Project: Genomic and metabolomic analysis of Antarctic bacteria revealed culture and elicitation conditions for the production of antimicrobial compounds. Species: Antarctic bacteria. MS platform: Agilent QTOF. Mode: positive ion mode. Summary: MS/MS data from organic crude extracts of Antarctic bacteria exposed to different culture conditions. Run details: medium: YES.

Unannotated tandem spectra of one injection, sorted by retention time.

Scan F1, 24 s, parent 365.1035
{98.9983;999, 66.0820;775, 84.9580;757, 155.9147;698, 215.0367;621, 71.0652;552, 64.9260;450, 59.0506;402, 97.0292;330, 95.0538;330, 155.0844;263, 154.0659;245, 98.9774;217, 162.0909;131, 189.0992;118, 175.0082;116}

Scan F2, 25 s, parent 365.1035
{57.0305;999, 102.9923;999, 83.0625;908, 74.0951;866, 54.9836;789, 107.9723;750, 82.9806;673, 208.9866;641, 110.9718;639, 80.1086;627, 155.8955;601, 106.0263;416, 68.9647;297, 146.9964;266, 139.9884;250, 50.0595;186, 190.0907;157, 131.0192;52}

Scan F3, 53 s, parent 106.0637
{50.0044;999, 51.0131;908, 61.9990;339, 74.0027;276, 78.0201;181}

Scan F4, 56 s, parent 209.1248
{80.0314;999, 52.0183;239, 93.0436;202, 55.0423;197, 127.0270;174, 107.9799;168, 77.0233;168, 78.0181;148, 51.0101;132, 81.0264;131, 94.0451;118, 56.0378;118, 55.9211;100, 72.9181;97, 106.0424;92, 69.0180;89, 106.0320;84, 70.0503;84, 57.9757;76, 93.0343;76, 154.0309;73, 115.0320;68, 67.0255;68, 95.0487;65, 92.0288;63, 142.0164;58, 103.0190;54, 75.0084;49}

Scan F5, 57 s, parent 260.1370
{77.0210;999, 183.0436;880, 55.0306;859, 117.0346;780, 130.0396;671, 80.0318;518, 181.0385;475, 91.0342;457, 53.0262;447, 81.0401;441, 115.0298;431, 55.0424;424, 116.0256;416, 131.0422;402, 118.0381;394, 128.0213;393, 79.0432;387, 142.0336;375, 144.0576;357, 155.0274;351, 196.0456;327, 90.0240;324, 157.0439;321, 184.0426;311, 196.0211;309, 115.0184;279, 127.0251;263, 146.0349;255}

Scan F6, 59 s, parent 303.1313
{115.0326;999, 140.0225;316, 54.0232;197, 167.0395;171, 169.0419;158, 205.0364;138, 206.0435;130, 116.0358;83, 167.0243;83, 81.0297;83, 195.0554;81, 181.0388;76, 168.0435;75, 141.0220;73, 166.0261;70, 56.0380;69, 154.0326;54, 193.0455;54, 199.0554;51, 207.0507;51, 158.0254;50, 194.0425;50, 94.0509;49, 122.0418;48, 219.0360;48, 152.0162;47, 65.0263;46, 69.0378;45}

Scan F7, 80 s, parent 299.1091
{155.0287;999, 93.0383;564, 53.0269;480, 128.0238;438, 109.9972;416, 85.0033;376, 135.0260;366, 55.0418;357, 95.0494;341, 103.0282;336, 91.0327;321, 182.0543;317, 168.0279;303, 78.0199;284, 77.0203;273, 79.0341;271, 221.0191;269, 296.0681;235, 140.0163;179, 167.1176;62, 191.0202;49}

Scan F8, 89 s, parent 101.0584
{50.0124;999, 61.0022;879, 55.9331;671, 74.0142;557, 73.0135;204}

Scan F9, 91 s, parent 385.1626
{161.0628;999, 137.0652;679, 115.0526;663, 103.0500;593, 234.0757;556, 96.0410;406, 118.0625;371, 219.0930;353, 84.0579;353, 218.0654;348, 169.0855;346, 75.0233;335, 113.0365;325, 166.0592;315, 225.0817;299, 167.0670;276, 69.0320;254, 65.0268;246, 176.0705;230, 198.0709;221, 82.9957;196, 80.0523;182, 175.0381;172, 117.0615;161, 94.0621;156, 270.1050;151, 147.9532;151, 170.0889;151}

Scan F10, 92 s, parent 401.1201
{56.9645;999, 80.9996;600, 55.0508;428, 130.0643;413, 100.9886;379, 157.0705;304, 54.9835;217, 134.0298;212, 115.0527;205, 124.9883;191, 211.0491;172, 105.0672;137, 320.1227;131, 97.9657;89, 278.0789;52, 284.1005;46}

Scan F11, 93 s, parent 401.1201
{56.9655;999, 100.9939;695, 78.9830;560, 71.0578;559, 218.8230;331, 124.9916;283, 80.9955;251, 116.0474;241, 156.0769;239, 91.0532;205, 245.0459;188, 167.0500;181, 130.0606;176, 265.0878;30}

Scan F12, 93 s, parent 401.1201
{56.9640;999, 91.0518;238, 207.0781;196, 80.9979;167, 100.9886;167, 147.0913;153, 154.0661;126, 112.1104;110, 55.0501;102, 115.0549;92, 53.0370;91, 124.9920;90, 183.0620;84, 134.9521;71, 171.0643;49, 105.0654;48, 105.0353;47, 112.0193;27}

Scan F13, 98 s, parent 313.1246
{69.0412;999, 109.0807;940, 151.0871;661, 65.0375;634, 52.0201;540, 92.0475;536, 53.0359;533, 266.0788;490, 85.0766;407, 51.0222;391, 114.0302;321, 115.0592;298, 179.0591;270, 117.0460;247, 155.0527;238, 137.1056;210, 215.0836;209, 152.0674;193, 91.0515;189, 130.0619;175, 203.0656;174, 131.0523;157, 177.0618;149, 55.0212;142, 94.0686;140, 81.0577;139, 170.0806;137, 210.0995;134}

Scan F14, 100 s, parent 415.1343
{56.9646;999, 53.9760;514, 319.0917;459, 157.0874;418, 119.0463;340, 117.0554;318, 81.0018;312, 110.0574;302, 68.0475;292, 79.0500;229, 181.0652;218, 128.0574;213, 223.0960;192, 124.0715;174, 122.0567;172, 81.9568;171, 94.0294;165, 148.0698;165, 174.9848;162, 112.1095;158, 206.0874;153, 106.0763;153, 403.0111;128, 181.0791;115, 108.0424;113, 224.0976;109, 131.0088;89, 141.0733;89}

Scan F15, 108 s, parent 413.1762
{88.0154;999, 130.0619;704, 158.0803;658, 174.9635;635, 119.0837;585, 115.0546;573, 132.0663;557, 93.0516;547, 94.0620;524, 218.0809;430, 220.0933;410, 95.0904;404, 110.9601;388, 116.0586;376, 71.0577;363, 80.0484;357, 165.0714;334, 64.0229;317, 297.1340;307, 64.0822;297, 142.0830;282, 91.0526;239, 74.0201;235, 109.0165;225, 255.0792;204, 180.0749;196, 271.1116;121, 335.1230;108}

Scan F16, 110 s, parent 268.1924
{167.0727;999, 118.0634;822, 77.0377;815, 168.0788;791, 91.0529;569, 66.0461;558, 169.0862;354, 117.0549;331, 127.0528;314, 107.0599;305, 166.0645;280, 156.0811;273, 182.0931;272, 78.0359;255, 80.0483;221, 143.0701;213, 93.0584;203, 115.0561;193, 92.0518;192, 119.0655;191, 139.0489;184, 128.0600;181, 140.0553;174, 152.0611;171, 65.0363;165, 181.0753;153, 114.0455;150, 88.0215;131}

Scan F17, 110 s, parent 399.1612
{91.0526;999, 103.0508;419, 102.0414;415, 196.0723;338, 81.0666;305, 56.9415;300, 198.1245;230, 69.0321;220, 55.9312;213, 352.2038;206, 115.0481;203, 149.0695;199, 158.0793;171, 185.0700;145, 77.0370;137, 105.0676;134, 298.0407;131, 92.0539;113, 282.1123;112, 216.0685;89, 135.0204;86, 163.0712;64, 280.0891;38, 167.0720;31}

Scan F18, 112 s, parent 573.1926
{124.9878;999, 100.9921;519, 56.9654;357, 495.2430;246, 142.9993;136, 166.1167;93, 143.1055;49, 185.9081;31, 194.1247;24}

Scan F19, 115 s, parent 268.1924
{167.0729;999, 80.0482;955, 118.0633;919, 77.0378;854, 168.0788;751, 91.0533;666, 107.0577;415, 65.0370;383, 66.0452;378, 166.0614;333, 115.0528;303, 117.0552;275, 128.0616;253, 51.0209;226, 79.0526;216, 140.0629;210, 127.0507;207, 106.0623;194, 183.0872;143, 169.0835;141, 93.0577;122, 129.0494;122, 53.0373;114, 101.0350;106, 181.0736;104, 92.0583;104, 143.0681;103, 130.0689;98}

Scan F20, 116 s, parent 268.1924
{167.0565;999, 77.0305;613, 118.0529;565, 168.0615;477, 91.0442;372, 80.0404;362, 117.0445;340, 128.0487;297, 51.0182;233, 166.0471;215, 66.0382;210, 107.0497;199, 93.0479;145, 139.0367;135, 65.0310;122, 115.0423;121, 169.0710;110, 182.0685;98, 140.0407;88, 155.0523;83, 92.0391;83, 183.0760;82, 154.0486;74, 91.0286;73, 129.0560;73, 106.0503;71, 101.0269;65, 79.0466;64}

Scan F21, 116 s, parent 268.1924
{167.0539;999, 77.0290;694, 118.0527;598, 168.0596;453, 91.0416;317, 80.0393;296, 169.0672;261, 93.0459;244, 166.0443;242, 128.0454;238, 66.0397;227, 92.0474;137, 117.0448;135, 140.0420;128, 154.0491;123, 65.0290;121, 182.0738;120, 107.0467;114, 106.0517;102, 129.0525;94, 193.0703;84, 90.0217;82, 141.0455;81, 183.0692;80, 51.0169;77, 165.0313;75, 114.0178;66, 180.0559;66}

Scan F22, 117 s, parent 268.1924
{167.0543;999, 77.0306;853, 168.0625;736, 118.0531;574, 91.0441;396, 80.0421;320, 169.0667;288, 117.0457;287, 66.0422;280, 107.0489;278, 65.0322;264, 92.0403;212, 51.0170;191, 129.0526;189, 183.0813;183, 52.0276;160, 139.0428;156, 196.9387;156, 182.0770;151, 166.0446;144, 119.0554;133, 93.0463;121, 142.0621;121, 152.0455;109, 106.0539;103, 155.0647;102, 182.0594;97, 141.0553;93}

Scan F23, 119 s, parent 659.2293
{142.9989;999, 113.0178;936, 187.0189;604, 124.9941;593, 229.0345;500, 343.0457;455, 114.0596;422, 71.0840;399, 394.1144;293, 185.0084;256, 82.0601;255, 100.9513;224, 445.7216;187, 110.0551;177, 528.6850;172, 480.1305;169}

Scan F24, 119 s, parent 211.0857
{115.0530;999, 65.0363;580, 114.0433;525, 89.0383;461, 140.0473;447, 113.0370;410, 63.0218;347, 90.0421;233, 141.0538;156, 87.0207;132, 66.0399;131, 64.0269;119, 168.0669;112, 117.0543;98, 165.0505;91, 75.0221;89, 88.0297;83, 139.0453;83, 103.0440;76, 86.0166;71, 78.0329;70, 76.0159;67, 142.0535;52, 164.0472;50, 116.0519;48, 76.0255;39, 102.0365;35, 112.0263;35}

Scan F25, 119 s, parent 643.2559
{281.0956;999, 195.0585;804, 521.1190;695, 69.0323;581, 109.0245;273, 214.0716;263, 130.0684;234, 213.0701;204, 81.0328;100, 196.0665;61, 229.1453;47}

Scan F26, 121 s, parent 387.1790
{105.0582;999, 79.0451;442, 77.0300;441, 103.0420;222, 91.0441;88, 106.0611;82, 51.0175;48, 93.0574;40, 80.0506;40, 104.0473;39, 78.0328;37, 94.0661;21, 53.0328;20, 69.0256;20, 107.0649;17, 92.0515;16, 57.0270;14, 83.0406;13, 65.0303;13, 55.0469;13, 55.0113;12, 58.0288;11}

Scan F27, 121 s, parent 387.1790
{105.0585;999, 77.0293;525, 79.0458;398, 103.0433;134, 106.0631;111, 91.0435;83, 78.0339;54, 93.0601;37, 55.0089;28, 104.0483;28, 65.0303;26, 80.0481;19, 92.0458;17, 85.0186;15, 120.0322;15, 57.0269;14, 70.0167;13}

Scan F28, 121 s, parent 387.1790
{105.0585;999, 77.0291;536, 79.0446;410, 103.0429;187, 91.0423;105, 106.0597;95, 78.0343;65, 93.0572;53, 55.0480;43, 51.0145;33, 69.0264;28, 92.0469;28, 55.0090;19, 80.0479;19, 359.2620;17, 53.0302;15, 67.0442;15, 119.0356;14, 83.0363;13, 305.9537;12}

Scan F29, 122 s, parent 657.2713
{195.0405;999, 281.0595;807, 214.0474;766, 69.0239;677, 196.0504;654, 196.0391;653, 71.0505;534, 382.1104;533, 295.0744;530, 128.0245;496, 55.0112;450, 109.0135;426, 299.0734;351, 151.0355;316, 210.1892;285, 296.0735;274, 209.0558;273, 250.0854;255, 367.0962;209, 131.9661;184, 295.1457;126, 251.9368;112, 173.0517;108, 222.0791;107, 283.1086;96, 213.0452;46, 109.9021;28}

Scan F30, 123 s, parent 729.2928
{195.0418;999, 281.0682;575, 213.0487;309, 109.0133;232, 196.0426;130, 367.0922;128, 57.0629;121, 299.0781;114, 612.0121;111, 282.0660;76, 419.0326;73, 453.1163;55, 197.0408;53, 98.9981;53, 300.0724;34, 283.0678;33, 444.1580;29, 368.0910;24, 369.0929;23, 318.1150;21, 136.0216;19, 454.1376;19, 281.9587;16, 415.1652;12}
